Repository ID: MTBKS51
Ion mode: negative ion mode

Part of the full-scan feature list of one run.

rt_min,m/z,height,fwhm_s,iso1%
15.87,873.643,1.7e1,4,-
15.87,208.821,1.5e1,4,-
15.87,1133.798,1.1e1,4,-
15.88,669.493,5.1e1,4,-
15.88,904.691,3.7e1,5,-
15.88,221.838,3.3e1,11,-
15.88,713.168,2.2e1,5,-
15.88,308.747,1.7e1,6,-
15.89,162.839,6.4e1,14,-
15.89,195.810,6.3e1,11,-
15.89,199.852,6.2e1,13,-
15.89,701.511,6.1e1,14,-
15.89,697.484,5.2e1,12,-
15.89,925.216,2.7e1,14,-
15.89,613.475,1.6e1,5,-
15.89,433.338,1.0e1,5,-
15.90,1063.810,2.4e1,9,-
15.91,466.334,2.2e1,4,-
15.91,943.664,1.2e1,4,-
15.91,299.755,1.1e1,3,-
15.91,742.511,1.0e1,5,-
15.91,888.694,5.6e1,12,-
15.92,733.488,1.6e1,6,-
15.92,739.477,1.6e1,6,-
15.93,465.332,5.9e1,3,-
15.93,199.806,5.8e1,6,-
15.93,495.329,4.3e1,9,-
15.93,135.896,2.4e1,7,-
15.93,339.190,1.4e1,5,-
15.93,141.863,8.1e0,6,-
15.94,325.186,3.0e1,8,-
15.94,395.259,2.3e1,5,-
15.94,919.656,1.4e1,3,-
15.94,809.404,1.3e1,4,-
15.94,714.517,1.2e1,4,-
15.95,567.234,2.2e1,4,-
15.95,114.933,2.0e1,9,-
15.95,118.901,1.6e1,5,-
15.95,471.318,1.5e1,5,-
15.95,155.865,1.3e1,4,-
15.96,481.335,5.2e1,5,-
15.96,992.559,9.5e0,7,-
15.97,1026.519,2.3e1,4,-
15.97,573.427,2.0e1,3,-
15.97,118.929,1.1e1,6,-
15.97,454.330,2.7e1,4,-
15.97,831.643,2.6e1,3,-
15.97,846.605,2.5e1,4,-
15.97,466.342,2.1e1,4,-
15.97,132.868,1.9e1,4,-
15.97,874.656,1.8e1,5,-
15.97,184.854,1.4e1,4,-
15.97,493.117,1.1e1,3,-
15.97,151.874,1.0e1,7,-
15.98,263.163,6.8e1,22,-
15.98,555.422,2.9e1,2,-
15.98,915.677,2.7e1,5,-
15.98,955.550,1.3e1,4,-
15.99,113.924,3.0e1,27,-
15.99,1063.789,2.3e1,3,-
15.99,241.794,2.3e1,4,-
15.99,127.871,2.2e1,16,-
15.99,713.489,2.0e1,6,-
15.99,206.825,1.2e1,7,-
16.00,101.933,3.3e1,5,-
16.01,293.174,4.7e1,6,-
16.01,571.377,1.6e1,5,-
16.02,451.332,5.2e1,7,-
16.02,308.751,1.5e1,7,-
16.02,493.358,1.1e1,6,-
16.02,671.485,1.8e1,6,-
16.02,606.189,1.6e1,5,-
16.02,176.839,1.2e1,4,-
16.02,773.593,1.0e1,5,-
16.03,888.681,5.9e1,11,49
16.03,492.110,3.8e1,10,-
16.03,1030.557,1.5e1,4,-
16.03,997.781,1.3e1,3,-
16.04,409.269,7.4e1,6,-
16.04,486.283,1.4e1,6,-
16.04,747.454,1.4e1,4,-
16.04,141.868,1.3e1,9,-
16.05,409.277,6.9e1,6,-
16.05,221.839,3.6e1,7,-
16.05,781.368,2.6e1,5,-
16.05,658.507,1.4e1,7,-
16.05,264.158,1.0e1,4,-
16.06,699.518,4.0e1,8,-
16.06,810.382,3.1e1,5,-
16.06,931.680,1.8e1,7,-
16.06,355.156,1.1e1,3,-
16.07,101.930,3.4e1,16,-
16.07,153.869,3.0e1,5,-
16.07,917.686,2.6e1,7,-
16.07,321.221,1.6e1,6,-
16.07,452.317,1.6e1,8,-
16.07,1001.236,1.2e1,3,-
16.08,780.378,3.9e1,3,-
16.08,915.693,3.3e1,6,-
16.08,627.432,2.8e1,4,-
